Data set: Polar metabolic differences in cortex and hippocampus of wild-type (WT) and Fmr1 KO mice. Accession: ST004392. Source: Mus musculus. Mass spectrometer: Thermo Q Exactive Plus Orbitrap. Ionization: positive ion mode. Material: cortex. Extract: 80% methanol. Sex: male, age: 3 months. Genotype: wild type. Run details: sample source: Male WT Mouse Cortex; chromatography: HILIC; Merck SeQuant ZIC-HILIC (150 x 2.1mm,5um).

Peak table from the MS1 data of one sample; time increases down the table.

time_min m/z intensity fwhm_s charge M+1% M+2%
15.09 139.050 4.6e4 23 - - -
15.12 800.522 4.8e4 7 - - -
15.14 988.996 7.4e4 28 - - -
15.14 253.216 5.0e4 13 - - -
15.14 134.118 4.9e4 12 - - -
15.14 212.164 4.5e4 38 - - -
15.17 100.025 5.8e4 57 - - -
15.17 309.094 4.5e4 26 - - -
15.17 202.217 3.9e4 12 - - -
15.19 186.114 5.4e4 12 - - -
15.19 215.223 4.9e4 34 - - -
15.19 251.200 4.8e4 22 - - -
15.22 840.499 1.4e5 23 - - -
15.24 884.891 1.2e5 25 - - -
15.24 216.157 7.0e4 15 - - -
15.24 112.076 5.6e4 12 - - -
15.24 222.112 4.7e4 16 - - -
15.24 83.015 3.8e4 9 - - -
15.26 95.050 4.6e4 91 - - -
15.29 840.548 1.2e5 10 - - -
15.29 934.165 8.2e4 12 - - -
15.29 932.772 6.0e4 26 - - -
15.31 176.962 4.0e4 6 - - -
15.34 988.643 3.1e5 19 - - -
15.36 288.196 4.9e4 80 - - -
15.36 79.022 4.1e4 12 - - -
15.39 172.097 4.3e4 18 - - -
15.43 933.831 2.4e5 10 - - -
15.43 233.968 4.8e4 13 - - -
15.43 242.175 3.8e4 16 - - -
15.46 219.174 5.2e4 23 - - -
15.48 175.131 4.4e4 18 - - -
15.51 124.041 3.7e4 6 - - -
15.53 933.441 1.1e5 15 - - -
15.53 115.070 5.4e4 48 - - -
15.56 884.471 9.0e4 12 - - -
15.56 169.134 5.1e4 39 - - -
15.56 138.091 3.8e4 7 - - -
15.58 988.524 2.3e5 26 - - -
15.58 184.181 5.0e4 41 - - -
15.61 884.947 1.1e5 7 - - -
15.61 934.165 8.7e4 12 - - -
15.61 840.500 8.4e4 29 - - -
15.61 218.211 4.9e4 67 - - -
15.61 118.091 4.8e4 28 - - -
15.61 101.108 3.9e4 10 - - -
15.63 112.051 5.6e4 47 - - -
15.63 85.077 5.6e4 28 - - -
15.63 73.077 4.1e4 37 - - -
15.63 74.099 4.1e4 10 - - -
15.65 98.072 4.6e4 29 - - -
15.65 140.011 3.7e4 18 - - -
15.68 163.075 4.8e4 73 - - -
15.70 884.417 1.2e5 9 - - -
15.70 988.290 6.4e4 18 - - -
15.70 715.965 5.6e4 12 - - -
15.73 884.630 1.8e5 13 - - -
15.73 884.576 1.7e5 6 - - -
15.73 212.106 4.9e4 12 - - -
15.75 840.347 4.8e4 12 - - -
15.75 130.123 4.8e4 15 - - -
15.75 152.107 4.8e4 25 - - -
15.75 86.006 4.5e4 25 - - -
15.75 111.117 4.3e4 44 - - -
15.75 169.086 4.0e4 12 - - -
15.75 97.065 3.6e4 9 - - -
15.78 840.448 1.4e5 15 - - -
15.78 243.186 7.8e4 18 - - -
15.80 933.996 1.6e5 25 - - -
15.80 139.075 4.7e4 12 - - -
15.82 215.223 5.3e4 42 - - -
15.82 840.296 4.8e4 12 - - -
15.87 233.968 3.8e4 12 - - -
15.90 884.891 1.1e5 9 - - -
15.90 672.665 8.6e4 10 - - -
15.90 170.118 6.6e4 94 - - -
15.90 124.076 4.9e4 70 - - -
15.90 101.108 4.4e4 18 - - -
15.90 112.076 3.6e4 9 - - -
15.92 840.399 1.0e5 20 - - -
15.92 932.997 8.8e4 12 - - -
15.95 988.938 1.5e5 6 - - -
15.95 374.903 5.0e4 9 - - -
15.95 202.922 4.8e4 69 - - -
16.00 933.498 1.1e5 12 - - -
16.04 988.819 1.9e5 13 - - -
16.04 251.200 4.8e4 28 - - -
16.07 145.986 5.7e4 32 - - -
16.07 134.118 5.5e4 35 - - -
16.07 153.091 4.9e4 15 - - -
16.07 203.053 4.9e4 37 - - -
16.09 212.105 4.3e4 9 - - -
16.12 133.086 3.7e4 18 - - -
16.14 988.350 1.2e5 18 - - -
16.17 202.217 4.6e4 28 - - -
16.17 150.091 3.5e4 10 - - -
16.19 175.131 4.7e4 12 - - -
16.21 129.048 5.0e4 23 - - -
16.21 198.185 4.3e4 13 - - -
16.21 182.009 4.0e4 7 - - -
16.24 101.108 4.9e4 13 - - -
16.34 884.522 1.1e5 13 - - -
16.36 884.682 2.2e5 7 - - -
16.41 144.102 3.9e4 28 - - -
